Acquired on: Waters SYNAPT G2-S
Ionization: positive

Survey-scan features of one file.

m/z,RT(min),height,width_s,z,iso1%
467.795,23.02,3.0e2,28,-,-
430.912,23.02,2.9e2,67,-,-
291.865,23.02,2.9e2,28,-,-
310.871,23.02,2.9e2,44,-,-
418.879,23.02,2.9e2,25,-,-
219.929,23.02,2.6e2,67,-,-
230.927,23.02,2.0e2,28,-,-
266.857,23.02,1.9e2,48,-,-
541.726,23.02,1.7e2,36,-,-
207.880,23.02,1.5e2,36,-,-
234.861,23.07,6.1e2,51,-,-
291.859,23.07,3.8e2,51,-,-
329.875,23.07,2.6e2,56,-,-
101.965,23.07,2.5e2,40,-,-
242.924,23.07,2.4e2,25,-,-
200.926,23.15,4.2e2,63,-,-
375.812,23.15,4.1e2,51,-,-
273.891,23.15,4.0e2,69,-,-
234.899,23.15,3.4e2,72,-,-
368.839,23.15,3.3e2,87,-,-
226.900,23.15,3.2e2,33,-,-
375.845,23.15,3.1e2,28,-,-
355.070,23.15,3.0e2,97,-,-
434.780,23.15,2.9e2,112,-,-
222.906,23.15,2.5e2,28,-,-
464.777,23.15,2.4e2,104,-,-
485.799,23.15,2.1e2,56,-,-
388.847,23.15,1.7e2,33,-,-
308.866,23.21,9.1e2,61,-,-
255.880,23.21,7.7e2,25,-,-
397.797,23.21,4.3e2,44,-,-
196.887,23.21,3.6e2,67,-,-
199.891,23.21,2.0e2,28,-,-
386.804,23.29,3.8e2,99,-,-
379.793,23.29,3.5e2,48,-,-
363.812,23.29,3.1e2,33,-,-
337.854,23.29,2.9e2,64,-,-
524.743,23.29,2.7e2,44,-,-
473.832,23.29,2.2e2,31,-,-
459.797,23.29,2.2e2,33,-,-
219.895,23.35,5.1e2,36,-,-
302.080,23.35,4.9e2,28,-,-
241.879,23.35,4.7e2,64,-,-
191.918,23.35,4.1e2,67,-,-
198.905,23.35,4.0e2,48,-,-
192.931,23.35,3.9e2,40,-,-
268.874,23.35,3.3e2,77,-,-
469.786,23.35,3.3e2,79,-,-
419.784,23.35,3.0e2,33,-,-
264.895,23.35,2.9e2,23,-,-
352.830,23.35,2.8e2,25,-,-
141.072,23.35,2.8e2,51,-,-
402.778,23.35,2.5e2,67,-,-
225.917,23.35,2.4e2,31,-,-
449.779,23.35,2.0e2,48,-,-
468.796,23.35,1.8e2,28,-,-
329.842,23.40,6.5e2,56,-,-
332.852,23.40,4.2e2,25,-,-
347.821,23.40,3.6e2,25,-,-
397.831,23.40,3.2e2,107,-,-
164.930,23.40,3.2e2,120,-,-
280.862,23.40,3.0e2,31,-,-
266.913,23.40,3.0e2,36,-,-
453.783,23.40,2.9e2,143,-,-
273.859,23.40,2.6e2,33,-,-
393.825,23.40,2.2e2,92,-,-
170.097,23.40,2.1e2,20,-,-
325.869,23.40,2.0e2,64,-,-
464.747,23.40,1.9e2,61,-,-
412.760,23.40,1.8e2,28,-,-
410.826,23.40,1.4e2,23,-,-
402.804,23.48,5.7e2,49,-,-
336.864,23.48,4.6e2,72,-,-
408.825,23.48,2.9e2,28,-,-
111.968,23.48,1.9e2,28,-,-
269.878,23.54,6.5e2,51,-,-
208.939,23.54,5.6e2,28,-,-
461.772,23.54,3.5e2,97,-,-
264.900,23.54,3.4e2,16,-,-
354.866,23.54,3.3e2,48,-,-
302.888,23.54,3.0e2,105,-,-
202.930,23.54,2.9e2,72,-,-
137.965,23.54,2.3e2,33,-,-
245.890,23.62,6.4e2,16,-,-
241.885,23.62,5.6e2,16,-,-
156.077,23.62,4.6e2,151,-,-
385.805,23.62,3.6e2,67,-,-
193.947,23.62,3.6e2,25,-,-
225.912,23.62,3.4e2,153,-,-
375.812,23.62,3.4e2,40,-,-
330.853,23.62,2.3e2,25,-,-
379.820,23.68,5.1e2,104,-,-
289.860,23.68,4.8e2,61,-,-
360.889,23.68,4.1e2,28,-,-
401.801,23.68,3.4e2,56,-,-
468.758,23.68,3.3e2,76,-,-
477.782,23.68,2.7e2,25,-,-
256.928,23.68,2.5e2,67,-,-
507.750,23.68,2.1e2,48,-,-
389.814,23.75,5.8e2,15,-,-
